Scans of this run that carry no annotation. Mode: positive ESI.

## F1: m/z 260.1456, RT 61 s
strong (>30%): 118.046 171.086 180.091 217.076
medium (5-30%): 125.097 127.050 135.057 143.107 144.060 162.081 173.049 197.006 199.064 215.021 235.085
weak (<5%): 126.101 151.070 160.986 173.084 181.061 191.022

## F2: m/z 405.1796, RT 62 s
strong (>30%): 199.064 217.075 235.085 245.069 263.079
medium (5-30%): 149.059 218.075 227.061 236.088 246.067
weak (<5%): 181.048 200.068 341.167

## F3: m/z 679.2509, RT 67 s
strong (>30%): 337.105 365.136
medium (5-30%): 338.107 366.138

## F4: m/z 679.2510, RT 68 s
strong (>30%): 337.104 365.135
medium (5-30%): 338.107 366.138
weak (<5%): 367.140

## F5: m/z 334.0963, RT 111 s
strong (>30%): 149.059
medium (5-30%): 105.032 150.062

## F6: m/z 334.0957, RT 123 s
strong (>30%): 149.059
medium (5-30%): 105.032 150.062

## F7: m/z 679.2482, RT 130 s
strong (>30%): 337.105 365.135
medium (5-30%): 338.108 366.139

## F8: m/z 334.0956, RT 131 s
strong (>30%): 149.059
medium (5-30%): 105.033 150.064

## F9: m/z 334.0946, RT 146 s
strong (>30%): 149.059
medium (5-30%): 105.033 150.061 303.138

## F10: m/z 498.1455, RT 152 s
strong (>30%): 185.080
medium (5-30%): 115.038 153.054 170.059 186.083 194.055 197.077 209.083 227.094 259.070 263.093 268.070 281.098 317.089 337.104
weak (<5%): 97.026 105.034 133.048 181.085 219.015 243.058 245.066 315.092 333.044 403.091 471.100

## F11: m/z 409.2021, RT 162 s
strong (>30%): 391.194 409.198
medium (5-30%): 392.196 407.192
weak (<5%): 278.167

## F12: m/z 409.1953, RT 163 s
strong (>30%): 391.192 409.199
medium (5-30%): 392.197 407.190
weak (<5%): 347.163

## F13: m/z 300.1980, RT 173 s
strong (>30%): 143.094 145.048 202.107 216.122 245.147
medium (5-30%): 84.080 85.049 85.063 99.041 102.091 105.069 115.038 115.066 123.115 126.055 144.065 156.103 159.063 162.074 169.095 193.132 203.109 216.084 217.128 227.136 246.152 250.148

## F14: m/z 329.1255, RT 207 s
strong (>30%): 149.059
medium (5-30%): 105.032 203.057 215.024 229.074 247.084 301.131
weak (<5%): 149.019 185.051 205.077 215.058 283.120

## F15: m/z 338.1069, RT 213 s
strong (>30%): 245.068 336.170

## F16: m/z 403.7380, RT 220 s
strong (>30%): 89.058 133.086 177.111 181.040 218.101 240.112 251.080 321.124 370.125 381.190
medium (5-30%): 105.033 149.055 161.060 205.089 277.095 338.102

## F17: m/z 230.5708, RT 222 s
strong (>30%): 105.033 149.059 179.001 197.011 215.022
medium (5-30%): 77.037 95.048 106.037 150.062 160.991 163.026 198.015 216.025
weak (<5%): 56.966 116.998 145.016 180.004 181.038

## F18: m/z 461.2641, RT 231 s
strong (>30%): 233.078
medium (5-30%): 89.057 105.028 133.087 144.075 149.058 177.112 215.021 234.081 249.144 251.163 261.111 267.053 279.094
weak (<5%): 102.067 285.064

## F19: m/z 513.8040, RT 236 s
strong (>30%): 89.059 133.085 177.112 215.021 233.073 305.135
medium (5-30%): 124.083 145.102 149.057 151.036 188.105 211.170 221.133 303.119 320.101

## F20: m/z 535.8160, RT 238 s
strong (>30%): 89.059 133.085 144.076 166.092 177.114 233.078 325.126 337.104
medium (5-30%): 124.079 134.086 215.021 221.144 267.054 267.137 277.098 323.183 533.219 534.275

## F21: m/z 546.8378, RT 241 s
strong (>30%): 337.103
medium (5-30%): 233.079 338.108
weak (<5%): 133.086 339.110

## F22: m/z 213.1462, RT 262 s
strong (>30%): 105.033 149.060
medium (5-30%): 93.070 95.048 135.118
weak (<5%): 77.041 105.069 106.036 107.082 119.084 123.080 133.099 150.065

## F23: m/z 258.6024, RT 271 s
strong (>30%): 105.033 163.075 197.012 215.022
medium (5-30%): 106.036 160.991 164.078 179.001 198.015
weak (<5%): 95.048 151.026 211.028 216.027 233.031

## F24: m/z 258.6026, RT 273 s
strong (>30%): 105.033 163.075 197.011 215.022
medium (5-30%): 106.036 160.992 164.078 179.001
weak (<5%): 77.037 95.048 211.027 216.024 229.038 233.033

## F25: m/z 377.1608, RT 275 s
strong (>30%): 197.012 215.022 258.100
medium (5-30%): 105.033 145.069 160.989 179.001 191.060 197.082 206.087 209.067 255.053 277.075 295.085 313.095
weak (<5%): 173.048 216.023 233.034 237.042 259.104 296.089

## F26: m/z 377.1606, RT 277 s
strong (>30%): 197.012 215.022 258.100 295.085
medium (5-30%): 105.032 145.069 160.990 179.001 191.059 197.082 206.089 209.067 259.102 277.075 296.087 313.096
weak (<5%): 216.026 233.033 255.053 314.098

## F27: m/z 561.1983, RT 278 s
strong (>30%): 215.023 295.086 313.095 323.079 341.089
medium (5-30%): 179.001 197.011 261.108 277.068 314.101 323.184 324.084 342.094 515.195
weak (<5%): 160.992 216.027 237.045 255.052 262.115 296.091 323.144 343.102

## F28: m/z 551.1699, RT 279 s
strong (>30%): 215.021 295.085 313.095 331.062
medium (5-30%): 163.075 179.002 197.011 239.127 255.054 261.113 277.074 296.091 313.051 314.097 315.050 332.062 333.056 337.106 338.108 515.188 549.305
weak (<5%): 105.029 160.991 184.075 216.026 237.042 262.110 549.363

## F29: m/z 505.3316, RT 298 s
strong (>30%): 505.333
medium (5-30%): 227.127 233.077 261.108 503.297
weak (<5%): 125.093 234.078 267.156 285.099

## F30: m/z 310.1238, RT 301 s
strong (>30%): 166.956
medium (5-30%): 71.011 100.020 116.015 118.032 184.965
weak (<5%): 167.960 168.955 215.024

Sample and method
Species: Homo sapiens
Mass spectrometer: maXis
Preparation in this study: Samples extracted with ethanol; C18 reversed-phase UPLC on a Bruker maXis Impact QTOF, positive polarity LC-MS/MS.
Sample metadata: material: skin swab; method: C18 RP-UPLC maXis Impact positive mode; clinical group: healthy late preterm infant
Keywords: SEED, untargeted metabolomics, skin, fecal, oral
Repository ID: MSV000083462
